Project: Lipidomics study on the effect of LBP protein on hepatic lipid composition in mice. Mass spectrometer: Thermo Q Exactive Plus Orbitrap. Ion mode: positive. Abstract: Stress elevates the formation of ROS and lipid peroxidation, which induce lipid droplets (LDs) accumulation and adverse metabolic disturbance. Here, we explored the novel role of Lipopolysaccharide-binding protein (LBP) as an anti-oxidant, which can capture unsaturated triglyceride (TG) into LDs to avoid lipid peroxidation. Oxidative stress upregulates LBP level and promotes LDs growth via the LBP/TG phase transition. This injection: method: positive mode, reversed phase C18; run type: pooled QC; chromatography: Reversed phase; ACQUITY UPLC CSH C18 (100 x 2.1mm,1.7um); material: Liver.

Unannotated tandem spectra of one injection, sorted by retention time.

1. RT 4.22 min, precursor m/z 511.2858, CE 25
mass,int [%]
142.939,100
226.916,6

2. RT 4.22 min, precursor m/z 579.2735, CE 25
mass,int [%]
142.939,19
164.921,100
184.074,4

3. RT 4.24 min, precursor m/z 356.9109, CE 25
mass,int [%]
90.978,50
125.999,6
139.084,5
220.936,100
288.924,38
311.296,18

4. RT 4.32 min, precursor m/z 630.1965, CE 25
mass,int [%]
223.066,28
224.065,13
225.063,17
285.010,18
287.009,14
299.062,16
301.061,15
355.071,54
356.071,33
357.070,100
361.029,16
371.102,17
373.097,25
594.520,13

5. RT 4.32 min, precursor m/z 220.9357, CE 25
mass,int [%]
90.978,100

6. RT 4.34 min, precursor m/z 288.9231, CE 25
mass,int [%]
90.978,100
220.935,57

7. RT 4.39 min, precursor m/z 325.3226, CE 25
mass,int [%]
284.296,100

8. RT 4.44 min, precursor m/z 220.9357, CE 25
mass,int [%]
90.978,100

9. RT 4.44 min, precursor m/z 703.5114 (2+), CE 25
mass,int [%]
85.102,12
87.045,13
89.061,100
117.092,12
133.087,85
177.113,62
221.140,17
226.700,39
283.176,12
301.532,18
355.072,15
356.074,18
430.091,12
598.228,10

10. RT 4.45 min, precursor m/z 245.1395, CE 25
mass,int [%]
81.071,13
83.087,21
97.102,46
107.086,16
111.081,12
113.965,15
125.097,87
161.134,12
171.102,14
189.113,99
189.164,10
227.129,23
230.011,14
245.138,100

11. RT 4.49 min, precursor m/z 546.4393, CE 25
mass,int [%]
104.108,4
144.889,1
184.074,4
189.114,2
227.129,3
227.216,3
256.264,44
273.135,3
341.268,2
341.310,1
483.368,3
487.281,5
511.379,2
546.439,100

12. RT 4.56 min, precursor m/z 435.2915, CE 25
mass,int [%]
90.978,9
220.936,8
229.200,3
288.923,4
348.257,8
366.269,50
384.281,3
394.264,100
394.323,3
412.278,3
435.290,8

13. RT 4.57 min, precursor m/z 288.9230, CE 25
mass,int [%]
90.978,100
220.935,51

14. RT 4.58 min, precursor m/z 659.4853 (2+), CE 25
mass,int [%]
87.045,15
89.061,82
117.092,18
133.087,100
156.475,10
177.113,35
221.140,16
228.825,16
281.268,10
301.535,14
324.811,9
773.471,10
933.025,10
1029.130,11

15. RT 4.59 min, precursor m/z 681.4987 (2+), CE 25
mass,int [%]
80.275,15
88.263,15
89.061,100
98.247,17
133.086,98
168.014,17
177.113,40
244.701,16
300.856,16
392.176,16
444.222,17
522.208,17
522.296,17
853.275,16

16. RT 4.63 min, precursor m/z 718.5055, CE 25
mass,int [%]
86.097,3
184.074,100
718.505,13

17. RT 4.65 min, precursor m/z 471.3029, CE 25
mass,int [%]
85.029,72
220.935,55
329.179,100
366.679,45
367.197,47

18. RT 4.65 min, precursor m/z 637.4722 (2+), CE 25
mass,int [%]
80.055,12
85.102,24
87.045,20
89.061,100
98.260,11
102.004,12
117.092,20
133.087,98
177.113,50
221.139,29
230.451,18
243.151,13
506.840,15
1080.786,13

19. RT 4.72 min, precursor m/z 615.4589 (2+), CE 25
mass,int [%]
77.398,11
87.045,12
89.061,100
96.861,9
133.086,80
177.113,47
221.139,25
227.304,35
301.544,25
359.407,10
784.498,15
1028.479,12

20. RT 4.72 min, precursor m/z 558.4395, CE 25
mass,int [%]
256.264,42
558.439,100

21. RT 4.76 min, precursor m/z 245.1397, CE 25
mass,int [%]
81.071,11
83.086,22
97.102,35
107.086,18
111.081,14
125.097,72
133.102,11
147.117,12
161.133,15
189.113,100
227.129,18
227.239,14
227.264,13
245.138,91

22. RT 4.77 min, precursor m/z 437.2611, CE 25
mass,int [%]
336.176,66
337.182,100
355.195,98
427.771,23

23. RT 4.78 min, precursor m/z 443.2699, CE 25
mass,int [%]
90.977,5
228.812,4
323.227,20
341.189,3
341.238,100
359.248,29
364.253,8
382.263,4
383.284,4
397.264,11
415.274,3
443.269,15

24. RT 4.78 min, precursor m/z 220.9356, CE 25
mass,int [%]
90.978,100

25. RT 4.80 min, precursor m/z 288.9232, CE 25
mass,int [%]
90.978,100
220.935,49

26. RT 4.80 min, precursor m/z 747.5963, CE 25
mass,int [%]
83.064,3
83.070,1
184.075,2
186.892,1
197.200,1
218.078,1
403.434,1
407.296,2
481.336,2
633.517,1
747.596,100

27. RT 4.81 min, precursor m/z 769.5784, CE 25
mass,int [%]
90.977,1
118.914,1
133.086,1
184.074,2
229.206,1
275.091,1
309.105,1
327.228,1
329.245,2
463.324,2
769.578,100

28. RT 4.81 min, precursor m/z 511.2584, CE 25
mass,int [%]
168.019,5
198.990,27
229.971,7
246.946,5
370.343,11
381.297,14
391.212,30
409.224,15
465.251,100
469.171,10
483.197,6
495.920,6

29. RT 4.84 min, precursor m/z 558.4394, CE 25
mass,int [%]
256.264,44
558.438,100

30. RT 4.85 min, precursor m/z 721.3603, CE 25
mass,int [%]
179.015,1
184.074,2
227.156,2
721.359,100
